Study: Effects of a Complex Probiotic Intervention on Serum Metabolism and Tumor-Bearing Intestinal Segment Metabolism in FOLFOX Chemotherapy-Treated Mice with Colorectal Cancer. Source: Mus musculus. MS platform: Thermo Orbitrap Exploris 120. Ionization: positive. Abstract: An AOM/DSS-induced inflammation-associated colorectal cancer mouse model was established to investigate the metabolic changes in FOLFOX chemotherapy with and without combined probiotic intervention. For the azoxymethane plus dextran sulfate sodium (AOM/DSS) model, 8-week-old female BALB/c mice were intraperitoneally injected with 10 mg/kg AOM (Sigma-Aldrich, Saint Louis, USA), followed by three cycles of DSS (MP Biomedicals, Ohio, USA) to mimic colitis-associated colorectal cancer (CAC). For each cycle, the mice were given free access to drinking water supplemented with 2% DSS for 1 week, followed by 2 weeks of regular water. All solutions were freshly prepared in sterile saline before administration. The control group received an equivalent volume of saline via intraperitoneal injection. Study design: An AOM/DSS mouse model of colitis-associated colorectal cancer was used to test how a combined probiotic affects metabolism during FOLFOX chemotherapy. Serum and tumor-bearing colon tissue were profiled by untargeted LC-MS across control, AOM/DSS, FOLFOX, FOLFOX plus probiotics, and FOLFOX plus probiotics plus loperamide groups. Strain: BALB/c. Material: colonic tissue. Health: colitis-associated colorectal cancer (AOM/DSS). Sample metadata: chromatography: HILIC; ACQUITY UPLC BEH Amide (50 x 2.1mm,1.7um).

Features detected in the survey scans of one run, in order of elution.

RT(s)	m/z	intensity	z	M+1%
182	432.851	6.3e5	-	-
182	572.882	6.2e5	-	-
182	320.876	6.2e5	-	-
182	534.806	6.1e5	-	-
182	514.832	6.0e5	-	-
182	706.695	6.0e5	-	-
182	738.698	5.5e5	-	-
182	885.662	5.5e5	-	-
182	237.892	5.4e5	-	-
182	194.905	5.4e5	-	-
182	294.879	5.2e5	-	-
182	837.666	4.8e5	-	-
182	416.855	4.8e5	-	-
182	390.858	4.7e5	-	-
182	335.868	4.7e5	-	-
182	787.683	4.6e5	-	-
182	433.845	4.4e5	-	-
182	572.783	4.3e5	-	-
182	514.872	4.2e5	-	-
182	886.650	4.2e5	-	-
182	688.717	4.0e5	-	-
182	935.643	3.9e5	-	-
182	74.085	3.7e5	-	-
182	516.833	3.5e5	-	-
182	612.816	3.5e5	-	-
182	710.792	3.3e5	-	-
182	968.624	3.2e5	-	-
182	362.904	3.2e5	-	-
182	308.850	3.1e5	-	-
182	490.834	3.0e5	-	-
182	334.865	2.8e5	-	-
182	534.825	2.8e5	-	-
182	986.612	2.5e5	-	-
182	756.679	2.5e5	-	-
182	138.931	2.4e5	-	-
182	222.900	2.3e5	-	-
182	712.791	2.2e5	-	-
182	456.830	2.2e5	-	-
182	686.837	2.1e5	-	-
182	79.990	2.1e5	-	-
183	428.796	2.8e6	1	7
183	472.785	2.7e6	1	12
183	630.782	2.3e6	1	15
183	668.737	2.0e6	1	23
183	532.805	1.4e6	-	-
183	632.761	1.3e6	-	-
183	136.947	1.3e6	-	-
183	526.772	1.0e6	-	-
183	570.760	9.8e5	-	-
183	728.761	9.0e5	-	-
183	767.717	7.7e5	-	-
183	378.842	6.2e5	-	-
183	136.949	5.8e5	-	-
183	610.721	5.5e5	-	-
183	280.865	5.1e5	-	-
183	356.855	5.0e5	-	-
183	376.807	4.7e5	-	-
183	572.762	4.4e5	-	-
183	634.766	4.0e5	-	-
183	212.068	3.6e5	-	-
183	512.740	3.6e5	-	-
183	730.740	3.1e5	-	-
183	282.862	3.0e5	-	-
183	136.951	2.8e5	-	-
183	136.927	2.7e5	-	-
183	136.898	2.6e5	-	-
183	476.782	2.2e5	-	-
183	208.013	2.2e5	-	-
183	412.764	2.5e6	-	-
183	180.871	2.3e6	-	-
183	274.852	1.8e6	-	-
183	374.809	1.4e6	-	-
183	670.718	8.5e5	-	-
183	510.741	6.5e5	-	-
183	182.888	6.4e5	-	-
183	246.156	6.2e5	-	-
183	534.783	5.7e5	-	-
183	276.850	5.3e5	-	-
183	572.739	5.2e5	-	-
183	672.721	4.9e5	-	-
183	476.763	4.7e5	-	-
183	184.885	3.3e5	-	-
183	574.742	2.8e5	-	-
183	566.707	2.8e5	-	-
183	810.614	2.7e5	-	-
183	296.066	2.6e5	-	-
183	334.814	2.6e5	-	-
183	468.731	2.5e5	-	-
183	536.784	2.2e5	-	-
184	86.909	2.2e6	-	-
184	414.762	1.2e6	-	-
184	474.764	1.1e6	-	-
184	634.740	6.9e5	-	-
184	222.823	5.1e5	-	-
184	636.720	5.1e5	-	-
184	672.696	4.6e5	-	-
184	574.718	4.3e5	-	-
184	138.919	3.7e5	-	-
184	536.763	3.6e5	-	-
184	224.821	3.4e5	-	-
